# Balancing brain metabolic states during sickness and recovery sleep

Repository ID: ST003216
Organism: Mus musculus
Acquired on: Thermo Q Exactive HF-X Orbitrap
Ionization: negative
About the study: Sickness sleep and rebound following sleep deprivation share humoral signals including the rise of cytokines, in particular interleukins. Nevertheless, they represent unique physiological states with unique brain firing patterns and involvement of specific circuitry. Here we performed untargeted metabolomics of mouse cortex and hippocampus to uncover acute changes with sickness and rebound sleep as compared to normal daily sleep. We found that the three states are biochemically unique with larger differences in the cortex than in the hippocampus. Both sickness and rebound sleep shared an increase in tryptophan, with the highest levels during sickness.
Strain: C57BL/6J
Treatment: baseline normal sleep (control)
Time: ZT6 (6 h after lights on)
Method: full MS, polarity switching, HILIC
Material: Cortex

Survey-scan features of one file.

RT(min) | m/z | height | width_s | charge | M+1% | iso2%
9.69 | 258.0383 | 6.0e5 | 8 | - | - | -
9.69 | 398.9555 | 3.3e5 | 8 | - | - | -
9.71 | 317.0278 | 1.0e6 | 7 | 1 | 10 | -
9.71 | 261.0968 | 3.7e5 | 9 | - | - | -
9.73 | 219.1754 | 3.2e6 | 23 | - | - | -
9.73 | 302.5334 | 1.9e6 | 9 | - | - | -
9.73 | 171.1390 | 1.5e6 | 8 | - | - | -
9.73 | 251.0036 | 7.0e5 | 9 | - | - | -
9.73 | 234.9234 | 5.2e5 | 33 | - | - | -
9.73 | 628.0567 | 3.9e5 | 8 | - | - | -
9.73 | 67.3437 | 3.3e5 | 9 | - | - | -
9.75 | 121.0294 | 4.1e6 | 52 | - | - | -
9.75 | 247.0307 | 2.4e6 | 9 | - | - | -
9.75 | 103.0400 | 9.2e5 | 10 | - | - | -
9.75 | 275.1249 | 9.1e5 | 8 | 1 | 14 | -
9.75 | 85.0294 | 6.9e5 | 6 | - | - | -
9.75 | 328.9809 | 6.6e5 | 9 | 1 | 10 | -
9.75 | 67.3431 | 5.2e5 | 9 | - | - | -
9.75 | 259.0223 | 5.1e5 | 9 | - | - | -
9.75 | 210.0285 | 4.4e5 | 8 | - | - | -
9.75 | 303.0352 | 3.4e5 | 8 | - | - | -
9.75 | 105.9699 | 2.7e5 | 10 | - | - | -
9.77 | 143.1077 | 3.2e6 | 10 | - | - | -
9.77 | 273.0381 | 7.6e5 | 9 | 1 | 9 | -
9.77 | 116.9285 | 5.6e5 | 27 | - | - | -
9.77 | 172.0251 | 5.1e5 | 9 | - | - | -
9.79 | 87.0451 | 3.2e6 | 33 | - | - | -
9.79 | 613.1404 | 1.3e6 | 10 | 1 | 23 | -
9.79 | 243.0274 | 6.3e5 | 8 | - | - | -
9.79 | 194.9058 | 5.6e5 | 12 | - | - | -
9.79 | 230.1145 | 4.2e5 | 8 | - | - | -
9.81 | 157.1233 | 4.2e6 | 9 | - | - | -
9.81 | 129.0920 | 2.4e6 | 8 | - | - | -
9.81 | 239.0344 | 1.0e6 | 9 | - | - | -
9.83 | 134.0472 | 2.2e6 | 12 | 1 | 5 | -
9.83 | 346.0557 | 1.8e6 | 9 | 1 | 13 | -
9.83 | 503.9997 | 1.4e6 | 7 | 1 | 13 | -
9.83 | 207.0146 | 8.9e5 | 14 | - | - | -
9.83 | 448.0041 | 8.3e5 | 8 | - | - | -
9.83 | 212.5074 | 7.1e5 | 8 | - | - | -
